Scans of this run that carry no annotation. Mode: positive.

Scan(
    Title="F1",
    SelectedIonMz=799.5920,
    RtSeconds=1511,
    MZ=[175.1051, 177.1966, 221.1872, 265.2653, 267.2131, 309.2874, 341.3298, 353.2063, 385.3519, 386.4606, 397.3978, 441.3818, 459.3318, 485.4460, 503.4730, 535.4760, 547.4128, 548.4695, 579.6122, 667.7000, 668.7409, 693.6384, 711.5952, 712.6579, 737.5722, 755.6296, 756.7331, 782.0200],
    height=[7, 26, 31, 49, 12, 41, 61, 45, 73, 21, 25, 21, 9, 11, 11, 13, 100, 14, 20, 16, 7, 7, 44, 12, 10, 28, 19, 8]
)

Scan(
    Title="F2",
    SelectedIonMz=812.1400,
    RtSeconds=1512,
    MZ=[177.0827, 195.1239, 247.1107, 269.0466, 469.4257, 537.5211, 538.5928, 541.4109, 655.6069, 659.7014, 809.8174],
    height=[5, 4, 36, 35, 10, 17, 6, 100, 5, 5, 5]
)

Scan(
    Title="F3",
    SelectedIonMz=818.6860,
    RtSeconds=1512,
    MZ=[269.2140, 385.3437, 543.3676, 544.3948, 547.4489, 799.6469, 800.6281, 801.6288],
    height=[16, 5, 32, 11, 5, 100, 44, 12]
)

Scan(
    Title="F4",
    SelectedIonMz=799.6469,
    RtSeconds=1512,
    MZ=[177.1350, 221.1780, 265.1903, 297.2637, 309.2021, 341.2783, 342.3187, 353.2809, 385.3599, 386.2440, 397.2836, 429.1829, 441.4344, 459.3944, 485.3843, 491.4798, 535.5248, 547.3701, 548.3929, 579.4318, 623.6194, 667.5427, 693.3553, 711.5547, 712.5280, 755.5143, 756.6235, 781.5084],
    height=[47, 38, 46, 13, 47, 82, 15, 36, 100, 17, 35, 10, 19, 13, 18, 13, 17, 74, 19, 10, 13, 21, 10, 61, 21, 47, 25, 12]
)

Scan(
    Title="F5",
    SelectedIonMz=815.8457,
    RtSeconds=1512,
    MZ=[269.0657, 541.4777, 543.4495, 547.3809, 797.5336, 799.6025],
    height=[11, 9, 16, 5, 8, 100]
)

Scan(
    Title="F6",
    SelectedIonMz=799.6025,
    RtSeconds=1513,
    MZ=[175.1556, 221.2538, 223.0630, 265.2284, 309.3503, 341.2960, 353.2573, 385.3719, 397.3788, 429.1528, 441.3737, 459.3610, 485.3903, 491.5096, 503.3615, 517.3448, 529.4147, 535.4255, 547.4794, 579.6060, 623.5932, 667.6706, 693.4661, 711.6382, 737.4271, 755.1639, 755.7789, 781.3492],
    height=[7, 28, 12, 41, 46, 57, 27, 89, 30, 10, 26, 9, 12, 7, 13, 13, 15, 15, 100, 12, 9, 21, 10, 70, 6, 7, 43, 13]
)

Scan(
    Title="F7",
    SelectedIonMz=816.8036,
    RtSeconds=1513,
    MZ=[269.1070, 541.4128, 542.6041, 543.3665, 547.5366, 797.6362, 799.6744, 800.7403],
    height=[13, 5, 5, 26, 6, 7, 100, 36]
)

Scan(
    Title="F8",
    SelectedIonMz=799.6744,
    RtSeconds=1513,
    MZ=[219.1508, 221.1830, 223.2576, 265.2788, 267.2415, 309.2746, 311.3109, 341.2913, 342.3789, 353.3876, 385.3719, 397.3965, 429.1292, 441.3892, 459.5372, 485.4561, 491.4361, 529.4758, 547.4542, 548.4582, 579.5137, 623.4180, 667.3768, 711.5428, 712.5133, 755.5217, 756.5137, 781.6707],
    height=[12, 47, 10, 44, 11, 48, 9, 72, 17, 49, 98, 43, 23, 28, 13, 15, 11, 15, 100, 24, 18, 10, 21, 47, 12, 63, 27, 12]
)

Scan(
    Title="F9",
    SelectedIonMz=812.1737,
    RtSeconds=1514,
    MZ=[247.1139, 269.1380, 469.4813, 537.4155, 538.5427, 541.3745, 659.7654, 809.6777],
    height=[19, 40, 6, 13, 6, 100, 4, 5]
)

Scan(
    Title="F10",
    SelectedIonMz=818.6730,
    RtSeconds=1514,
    MZ=[269.0166, 341.3644, 385.3386, 543.3915, 544.4276, 547.4249, 799.6525, 800.6173, 801.6340],
    height=[12, 5, 6, 27, 7, 6, 100, 42, 11]
)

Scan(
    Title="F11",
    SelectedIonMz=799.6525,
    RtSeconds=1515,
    MZ=[219.0889, 221.2257, 223.0955, 265.2622, 309.2746, 311.3214, 341.3651, 353.3246, 385.4220, 386.4352, 397.3373, 429.3210, 441.3071, 459.3950, 485.4203, 503.5105, 529.4217, 535.6065, 547.4593, 548.4335, 579.6488, 623.7603, 667.6360, 711.6336, 712.7068, 755.5903, 756.6453, 781.5604],
    height=[9, 20, 11, 47, 35, 10, 75, 52, 99, 13, 28, 8, 15, 13, 20, 12, 18, 17, 100, 17, 10, 14, 14, 60, 13, 55, 29, 13]
)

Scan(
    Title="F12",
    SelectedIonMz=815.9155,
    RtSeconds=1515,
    MZ=[265.1445, 269.1532, 541.3495, 543.3310, 547.3694, 797.6974, 799.5527, 800.5880],
    height=[4, 13, 9, 16, 5, 13, 100, 8]
)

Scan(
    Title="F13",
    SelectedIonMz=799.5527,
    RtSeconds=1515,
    MZ=[175.0956, 177.1655, 221.2563, 265.2893, 267.2384, 309.3069, 339.1308, 353.2790, 383.2797, 385.4009, 397.4214, 441.3906, 459.3372, 485.3784, 491.4843, 529.4669, 547.5162, 548.6137, 561.2658, 579.4929, 605.5131, 623.4279, 667.5170, 693.4564, 709.4124, 711.5941, 755.6682, 781.4182],
    height=[10, 36, 23, 50, 9, 43, 13, 45, 12, 74, 27, 21, 19, 19, 11, 9, 100, 9, 12, 15, 14, 21, 26, 18, 13, 47, 50, 16]
)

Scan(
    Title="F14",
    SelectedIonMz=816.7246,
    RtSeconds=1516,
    MZ=[265.2586, 269.1714, 309.3251, 341.2503, 385.2610, 541.4063, 543.4550, 547.5301, 797.6765, 798.8040, 799.7374, 800.6435],
    height=[4, 14, 4, 5, 7, 6, 24, 6, 20, 12, 100, 32]
)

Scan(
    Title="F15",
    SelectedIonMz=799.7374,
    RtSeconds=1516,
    MZ=[177.1906, 221.1838, 223.2665, 265.2857, 297.3275, 309.1903, 339.2512, 341.3874, 342.4177, 353.2632, 385.3600, 386.3474, 397.1717, 441.3352, 459.4460, 485.3912, 535.5128, 547.3508, 548.4229, 579.5933, 605.4184, 667.6788, 693.5014, 709.5323, 711.5298, 753.6604, 755.5825, 756.6455],
    height=[38, 29, 11, 31, 12, 50, 15, 64, 10, 42, 63, 12, 33, 26, 10, 13, 12, 100, 29, 10, 13, 12, 11, 12, 43, 13, 41, 13]
)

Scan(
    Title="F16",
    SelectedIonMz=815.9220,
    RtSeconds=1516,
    MZ=[177.1330, 269.0319, 309.2402, 341.2887, 353.2849, 385.3755, 541.3731, 542.4202, 543.4615, 547.3841, 797.5966, 799.0231, 799.6417, 800.6583],
    height=[4, 16, 5, 5, 4, 5, 19, 6, 26, 8, 29, 30, 100, 16]
)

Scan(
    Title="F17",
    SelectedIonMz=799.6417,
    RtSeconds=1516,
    MZ=[177.1644, 221.2196, 265.3112, 267.2296, 309.3223, 339.3863, 341.3293, 353.2335, 383.3305, 385.3998, 397.4839, 441.3552, 459.4632, 485.4310, 491.4296, 529.4935, 533.4400, 535.4974, 547.4444, 548.5379, 579.4509, 605.2187, 667.5456, 709.3589, 710.5854, 711.5926, 753.5912, 755.5036],
    height=[36, 24, 46, 13, 40, 18, 61, 42, 16, 87, 33, 28, 15, 20, 12, 17, 12, 15, 100, 14, 12, 9, 21, 16, 11, 52, 14, 51]
)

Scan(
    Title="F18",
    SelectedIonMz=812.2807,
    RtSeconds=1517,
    MZ=[247.1978, 269.0356, 537.4668, 541.3222],
    height=[14, 37, 9, 100]
)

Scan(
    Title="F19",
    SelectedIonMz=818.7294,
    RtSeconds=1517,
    MZ=[269.1636, 341.3168, 385.3962, 543.3399, 544.4445, 547.4548, 799.6875, 800.6541, 801.6250],
    height=[12, 4, 5, 23, 8, 5, 100, 41, 11]
)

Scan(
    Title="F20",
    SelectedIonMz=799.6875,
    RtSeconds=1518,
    MZ=[177.1767, 221.1795, 265.1721, 267.3010, 297.2844, 309.2465, 341.2800, 353.2144, 385.2712, 386.3525, 397.2612, 441.2899, 459.3387, 485.2239, 491.4578, 529.4560, 535.2827, 547.3438, 548.4105, 579.4489, 605.4694, 623.5054, 667.6309, 693.3417, 711.4777, 712.5663, 755.5709, 756.7020],
    height=[33, 30, 46, 10, 12, 48, 85, 44, 82, 11, 26, 16, 11, 23, 14, 13, 11, 100, 17, 16, 9, 13, 21, 21, 53, 17, 58, 20]
)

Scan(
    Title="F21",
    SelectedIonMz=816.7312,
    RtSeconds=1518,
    MZ=[177.0496, 265.1859, 269.0769, 309.2933, 341.2364, 353.2597, 385.4335, 541.3278, 542.3464, 543.4026, 547.4310, 797.6575, 798.9065, 799.6915, 800.5880],
    height=[5, 5, 13, 5, 6, 4, 6, 8, 6, 24, 9, 52, 38, 100, 39]
)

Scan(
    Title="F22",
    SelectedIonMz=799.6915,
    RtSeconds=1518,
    MZ=[177.1427, 221.2114, 265.3143, 309.2468, 339.3015, 340.7450, 341.4155, 342.3569, 353.3023, 354.2346, 383.3643, 385.3777, 386.3434, 397.3425, 441.4169, 459.4882, 485.4443, 547.4411, 548.4892, 623.5354, 667.5824, 709.5251, 711.6548, 712.7735, 753.5590, 754.6769, 755.6342, 756.6033],
    height=[25, 30, 36, 38, 16, 8, 29, 8, 33, 9, 16, 47, 10, 27, 22, 10, 13, 100, 11, 9, 11, 15, 31, 11, 12, 11, 25, 10]
)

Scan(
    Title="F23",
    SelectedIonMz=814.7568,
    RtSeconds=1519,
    MZ=[177.2109, 247.1259, 269.1419, 339.2828, 353.3600, 383.2940, 541.3876, 542.4897, 543.5262, 547.3996, 611.5119, 797.6016, 798.6339],
    height=[5, 10, 22, 5, 4, 4, 39, 10, 10, 5, 5, 100, 37]
)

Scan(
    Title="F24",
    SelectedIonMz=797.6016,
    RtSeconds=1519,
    MZ=[221.2461, 223.0694, 265.2595, 295.3275, 309.3785, 337.4083, 339.3264, 353.3193, 383.3610, 384.3792, 397.4047, 441.2799, 459.5487, 485.4052, 503.4180, 529.3292, 533.5256, 547.4583, 548.5163, 559.3854, 603.4130, 621.4627, 665.5740, 691.3685, 709.5059, 710.5041, 753.5887, 754.6249],
    height=[22, 14, 46, 13, 35, 11, 99, 49, 74, 16, 30, 34, 11, 24, 13, 18, 25, 100, 23, 16, 20, 12, 12, 16, 62, 28, 64, 22]
)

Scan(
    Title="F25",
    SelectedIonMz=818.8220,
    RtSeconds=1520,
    MZ=[269.0589, 341.2992, 385.3377, 543.4745, 544.4442, 547.3603, 799.5613, 800.5890, 801.5909],
    height=[12, 4, 5, 24, 7, 5, 100, 42, 10]
)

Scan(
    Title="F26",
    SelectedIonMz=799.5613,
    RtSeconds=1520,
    MZ=[177.0675, 221.1549, 265.2263, 266.2111, 297.3615, 309.2759, 341.2265, 342.3596, 353.2692, 354.3051, 385.2339, 386.2670, 397.2259, 428.7627, 441.2192, 459.2819, 485.3413, 491.5103, 535.4420, 547.3670, 548.4341, 623.5728, 667.6671, 693.5247, 711.6206, 712.7156, 755.4940, 756.6995],
    height=[32, 20, 44, 9, 15, 69, 91, 11, 35, 11, 97, 16, 37, 10, 25, 17, 15, 25, 18, 100, 33, 21, 17, 14, 62, 16, 65, 18]
)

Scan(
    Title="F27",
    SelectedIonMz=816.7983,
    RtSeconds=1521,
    MZ=[177.1795, 265.3188, 269.0594, 309.3192, 341.4136, 353.2799, 385.3373, 397.2972, 541.3525, 542.4278, 543.4677, 547.3841, 797.6607, 798.6612, 799.5799, 800.5922],
    height=[8, 6, 17, 6, 5, 7, 4, 5, 8, 7, 27, 10, 100, 41, 98, 40]
)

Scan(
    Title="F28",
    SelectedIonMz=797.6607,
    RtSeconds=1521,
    MZ=[177.1765, 221.2364, 223.2763, 265.1921, 277.2310, 309.2895, 339.2186, 340.1967, 353.3482, 383.3489, 397.2661, 441.2967, 471.4371, 485.3427, 503.3065, 515.3625, 529.3220, 533.7571, 547.3329, 548.2944, 559.5696, 621.5508, 665.6580, 691.5143, 709.7255, 710.6131, 753.6588, 754.6995],
    height=[26, 39, 11, 33, 10, 41, 46, 9, 25, 48, 34, 24, 12, 16, 13, 13, 9, 9, 100, 21, 10, 9, 26, 15, 44, 16, 52, 16]
)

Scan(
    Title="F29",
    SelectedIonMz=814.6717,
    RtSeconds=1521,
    MZ=[247.1840, 269.0992, 339.3323, 541.3693, 542.4466, 543.5134, 547.4246, 797.6654, 798.6915],
    height=[6, 15, 4, 28, 7, 4, 6, 100, 42]
)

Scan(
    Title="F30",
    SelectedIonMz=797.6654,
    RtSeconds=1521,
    MZ=[177.1982, 221.2234, 265.2355, 293.2433, 295.3127, 309.2644, 311.3278, 327.2991, 339.3043, 353.3203, 354.3054, 383.1932, 384.2859, 397.2405, 415.3041, 441.3876, 459.4010, 485.3879, 503.5030, 533.5371, 547.3665, 548.5069, 665.5532, 691.2473, 709.5623, 710.4995, 753.5573, 754.5446],
    height=[45, 31, 35, 11, 10, 45, 11, 12, 51, 45, 10, 57, 14, 36, 10, 21, 14, 21, 12, 20, 100, 16, 25, 22, 31, 18, 50, 16]
)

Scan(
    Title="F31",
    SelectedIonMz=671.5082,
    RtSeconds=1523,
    MZ=[161.1270, 177.1521, 221.1101, 223.2491, 227.2456, 257.1896, 265.2692, 301.2201, 302.3173, 309.2888, 353.3128, 397.3356, 407.3952, 415.2712, 441.3279, 451.4448, 459.3104, 485.2779, 495.5287, 503.4541, 504.3831, 539.4648, 565.1776, 583.4704, 584.5445, 627.4794, 628.5278, 653.1957],
    height=[8, 53, 31, 9, 100, 53, 38, 54, 7, 40, 34, 20, 11, 10, 12, 9, 12, 9, 8, 94, 16, 19, 9, 34, 14, 42, 9, 17]
)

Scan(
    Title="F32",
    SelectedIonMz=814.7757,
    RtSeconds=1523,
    MZ=[269.1629, 339.3818, 541.4477, 542.4077, 547.4628, 797.5825, 798.6299],
    height=[8, 4, 20, 5, 6, 100, 40]
)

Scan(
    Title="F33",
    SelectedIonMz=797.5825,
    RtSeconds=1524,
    MZ=[175.1342, 177.1786, 221.2290, 223.1820, 265.3047, 309.2024, 338.6985, 340.2366, 353.3301, 383.2878, 384.3294, 397.2563, 426.9801, 441.2541, 485.4848, 515.4709, 533.7321, 547.3763, 548.3658, 559.7581, 577.5961, 603.4477, 621.6802, 665.7101, 709.6443, 753.6500, 754.7513, 779.6255],
    height=[10, 42, 27, 7, 34, 51, 14, 10, 34, 47, 12, 33, 9, 13, 8, 9, 14, 100, 14, 8, 13, 8, 18, 19, 34, 41, 9, 11]
)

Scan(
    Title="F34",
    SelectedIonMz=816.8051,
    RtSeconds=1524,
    MZ=[269.1163, 309.2572, 383.4043, 541.2952, 542.3810, 543.5069, 547.3403, 797.6408, 798.7062, 799.6425, 800.6207],
    height=[8, 5, 4, 4, 4, 13, 6, 100, 48, 46, 14]
)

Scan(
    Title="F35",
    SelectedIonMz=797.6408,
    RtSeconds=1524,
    MZ=[177.1298, 221.2208, 223.1980, 265.2507, 295.3098, 309.2972, 339.3904, 340.4216, 353.3950, 381.4469, 383.4160, 397.3348, 441.3568, 459.4722, 485.2930, 489.5141, 503.4260, 534.5161, 547.4698, 548.4639, 603.6784, 665.5694, 691.3200, 709.5272, 710.6165, 753.5763, 754.6642, 779.7065],
    height=[43, 36, 21, 49, 15, 56, 61, 15, 44, 12, 75, 23, 25, 16, 14, 12, 21, 13, 100, 20, 13, 19, 15, 69, 18, 64, 29, 12]
)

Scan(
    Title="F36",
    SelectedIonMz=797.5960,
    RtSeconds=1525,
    MZ=[177.1739, 221.1080, 265.2270, 267.1548, 309.2767, 311.3084, 337.4114, 339.3576, 353.1971, 381.2485, 383.3835, 397.3911, 441.3060, 459.2809, 471.4305, 485.3444, 503.4768, 529.2643, 533.5692, 547.4671, 559.6334, 577.5516, 603.5123, 665.6402, 691.5007, 709.5535, 753.6791, 779.5934],
    height=[37, 33, 45, 11, 54, 11, 10, 68, 47, 14, 63, 31, 15, 12, 9, 22, 16, 12, 16, 100, 12, 12, 16, 18, 14, 51, 73, 16]
)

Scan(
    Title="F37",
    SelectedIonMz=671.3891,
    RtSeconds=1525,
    MZ=[161.1752, 175.1633, 177.1212, 221.0930, 223.2046, 227.2481, 257.2058, 265.1739, 301.2463, 302.1744, 309.1570, 353.2083, 397.3110, 441.3206, 445.3661, 451.4886, 459.2266, 477.3100, 485.3194, 503.3908, 504.3814, 539.4952, 565.3406, 583.5511, 584.6984, 627.5086, 628.6875, 653.5795],
    height=[5, 6, 32, 23, 8, 100, 37, 24, 38, 6, 22, 30, 13, 9, 8, 9, 6, 5, 6, 55, 13, 10, 6, 38, 9, 32, 11, 7]
)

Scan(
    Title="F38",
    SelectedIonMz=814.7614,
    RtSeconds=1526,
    MZ=[269.0854, 541.3075, 547.3041, 797.5969, 798.7027],
    height=[7, 14, 5, 100, 43]
)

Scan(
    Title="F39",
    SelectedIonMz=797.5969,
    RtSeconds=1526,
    MZ=[177.1316, 221.0340, 265.1338, 277.2751, 309.3184, 339.3546, 353.2358, 382.7991, 397.2379, 441.3105, 459.3153, 485.2704, 515.4056, 529.4582, 533.5936, 547.5223, 548.5585, 559.3765, 577.5787, 603.5426, 621.5591, 647.3618, 665.5886, 709.4824, 710.6108, 753.5776, 754.5814, 779.6200],
    height=[46, 37, 44, 10, 51, 72, 46, 16, 37, 28, 14, 19, 14, 13, 14, 100, 30, 17, 13, 13, 19, 10, 21, 37, 36, 75, 23, 10]
)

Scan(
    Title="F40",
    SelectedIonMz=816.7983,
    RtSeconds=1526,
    MZ=[269.0341, 543.4600, 547.3857, 797.6503, 798.6566, 799.6643, 800.5794],
    height=[6, 9, 6, 100, 46, 31, 10]
)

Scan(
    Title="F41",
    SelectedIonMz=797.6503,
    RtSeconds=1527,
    MZ=[177.1080, 221.2297, 265.1663, 309.2449, 339.3021, 353.3411, 383.2583, 384.2756, 397.4067, 425.4399, 441.3391, 485.3553, 503.3815, 515.5856, 529.3604, 533.5428, 547.3942, 548.4632, 577.5795, 603.5687, 621.4371, 665.4826, 691.5993, 709.5763, 710.6490, 753.5975, 754.6118, 779.4920],
    height=[30, 26, 53, 56, 45, 40, 45, 10, 25, 10, 25, 11, 15, 10, 14, 10, 100, 17, 9, 10, 9, 19, 15, 64, 19, 55, 22, 10]
)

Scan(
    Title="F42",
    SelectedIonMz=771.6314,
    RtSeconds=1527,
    MZ=[175.2175, 177.1623, 221.1868, 265.2436, 283.2701, 309.2756, 313.3010, 353.2223, 357.3668, 358.3706, 397.3138, 441.4338, 445.2726, 459.2348, 463.4716, 485.2946, 507.5952, 529.3597, 547.4160, 548.4449, 621.3716, 639.6909, 665.4228, 683.6442, 684.6246, 727.5883, 728.6593, 753.6555],
    height=[12, 47, 32, 51, 11, 41, 70, 61, 100, 14, 38, 22, 10, 15, 15, 18, 17, 15, 94, 21, 11, 17, 13, 62, 18, 63, 16, 10]
)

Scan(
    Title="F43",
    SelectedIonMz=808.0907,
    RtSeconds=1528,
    MZ=[169.0076, 173.2007, 195.0302, 197.0700, 211.1210, 339.3936, 355.4185, 357.3930, 373.3151, 374.3759, 435.4618, 467.4829, 509.5544, 527.4761, 528.4363, 530.3265, 535.3137, 536.4782, 537.5988, 653.5438, 654.6158, 733.7722, 734.6633, 788.5589, 789.5558, 790.5569, 791.5322, 805.6630],
    height=[7, 7, 10, 8, 41, 30, 12, 68, 85, 13, 15, 10, 31, 78, 24, 8, 49, 7, 16, 100, 64, 61, 23, 40, 38, 18, 15, 65]
)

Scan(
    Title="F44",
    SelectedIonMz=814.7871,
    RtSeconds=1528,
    MZ=[269.1805, 339.3741, 383.3615, 541.4161, 547.3469, 797.6652, 798.6682],
    height=[5, 4, 4, 10, 5, 100, 37]
)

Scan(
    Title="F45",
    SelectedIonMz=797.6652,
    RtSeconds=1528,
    MZ=[177.1794, 221.2436, 265.2455, 275.1408, 295.3220, 309.3229, 339.3159, 353.2200, 383.2837, 384.3480, 397.3915, 441.2402, 459.3751, 485.3647, 515.3252, 533.4985, 547.3802, 548.4324, 577.4789, 603.2692, 621.4474, 665.8371, 691.4853, 709.5775, 710.6160, 753.5949, 754.5871, 779.5329],
    height=[35, 38, 39, 8, 9, 33, 54, 38, 62, 11, 36, 15, 12, 13, 17, 9, 100, 28, 22, 9, 9, 17, 13, 53, 9, 34, 26, 11]
)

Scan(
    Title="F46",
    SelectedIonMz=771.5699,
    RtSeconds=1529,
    MZ=[161.2060, 177.1786, 221.1514, 265.2412, 309.3022, 313.2961, 353.2517, 355.3457, 356.7050, 357.3165, 397.3024, 441.2651, 459.3804, 463.5608, 485.3784, 507.5428, 529.4019, 547.3350, 548.3944, 551.6851, 577.1613, 595.6205, 639.5969, 665.2122, 683.6308, 684.6588, 727.6566, 728.8139],
    height=[12, 42, 29, 32, 39, 74, 43, 12, 11, 69, 26, 22, 16, 12, 15, 11, 15, 100, 23, 11, 11, 13, 19, 12, 51, 13, 43, 14]
)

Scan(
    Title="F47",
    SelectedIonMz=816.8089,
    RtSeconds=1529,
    MZ=[269.1323, 543.4882, 547.3830, 797.6238, 798.7216, 799.6756, 800.6660],
    height=[4, 7, 6, 100, 48, 22, 7]
)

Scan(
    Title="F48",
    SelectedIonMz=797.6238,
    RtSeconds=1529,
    MZ=[177.1297, 221.2105, 265.3240, 267.2938, 309.2429, 310.2642, 337.2866, 339.3358, 353.2642, 383.3541, 397.3101, 427.2988, 441.3327, 471.3622, 485.3337, 529.3814, 533.4484, 547.4107, 548.5230, 559.4200, 577.5314, 603.1955, 621.4898, 665.5863, 709.5987, 753.5647, 754.6157, 779.4518],
    height=[31, 32, 34, 11, 47, 9, 11, 65, 44, 48, 27, 11, 14, 12, 12, 11, 11, 100, 23, 12, 19, 10, 11, 13, 48, 58, 15, 9]
)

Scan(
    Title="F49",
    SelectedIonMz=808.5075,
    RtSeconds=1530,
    MZ=[211.0718, 247.2426, 339.3181, 357.2647, 358.4382, 373.3030, 374.3867, 435.4589, 467.4103, 509.4424, 510.5969, 527.4828, 528.5397, 529.4297, 535.5652, 536.5445, 537.6662, 549.6774, 653.5157, 654.5684, 655.6665, 733.6497, 734.6225, 788.7385, 789.7071, 790.6658, 805.7178, 806.8693],
    height=[23, 15, 36, 55, 21, 87, 22, 19, 14, 33, 10, 59, 18, 10, 34, 11, 12, 9, 100, 35, 9, 59, 22, 17, 30, 28, 10, 40]
)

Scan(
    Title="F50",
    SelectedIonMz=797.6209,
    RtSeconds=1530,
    MZ=[175.1907, 177.1793, 221.2189, 265.2256, 309.2243, 337.3217, 339.2990, 353.2629, 371.4489, 381.4321, 383.3744, 397.2587, 441.2690, 485.3697, 489.5397, 529.3084, 533.5379, 547.4542, 548.4977, 559.4752, 577.4398, 665.5431, 691.4368, 709.5428, 710.6904, 753.6703, 754.7659, 779.4244],
    height=[9, 29, 27, 36, 31, 10, 57, 29, 9, 9, 39, 29, 24, 11, 10, 12, 10, 100, 16, 10, 9, 11, 13, 50, 13, 44, 12, 11]
)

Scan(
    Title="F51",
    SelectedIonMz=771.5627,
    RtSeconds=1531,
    MZ=[175.2216, 221.1851, 265.2220, 309.3787, 313.2318, 353.3555, 357.3063, 358.3255, 397.3804, 401.2883, 415.3618, 441.3237, 459.4684, 463.4241, 503.3854, 507.3859, 529.4882, 547.4496, 548.5037, 551.6411, 595.3452, 621.3740, 639.4960, 665.2783, 683.4970, 684.5919, 727.5798, 728.6780],
    height=[15, 34, 42, 42, 74, 37, 100, 19, 20, 14, 10, 23, 17, 12, 10, 12, 11, 91, 13, 17, 10, 10, 18, 19, 57, 12, 51, 22]
)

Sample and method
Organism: Halococcoides cellulosivorans
Mass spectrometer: LTQ XL
Setting: hypersaline lake isolate
Material: archaeal biomass lipid extract
Dataset: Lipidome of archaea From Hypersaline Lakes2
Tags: amylolytic natronoarchaea, sulfur-respiring haloarchaea, hypersaline lakes, lipids, archaea
MassIVE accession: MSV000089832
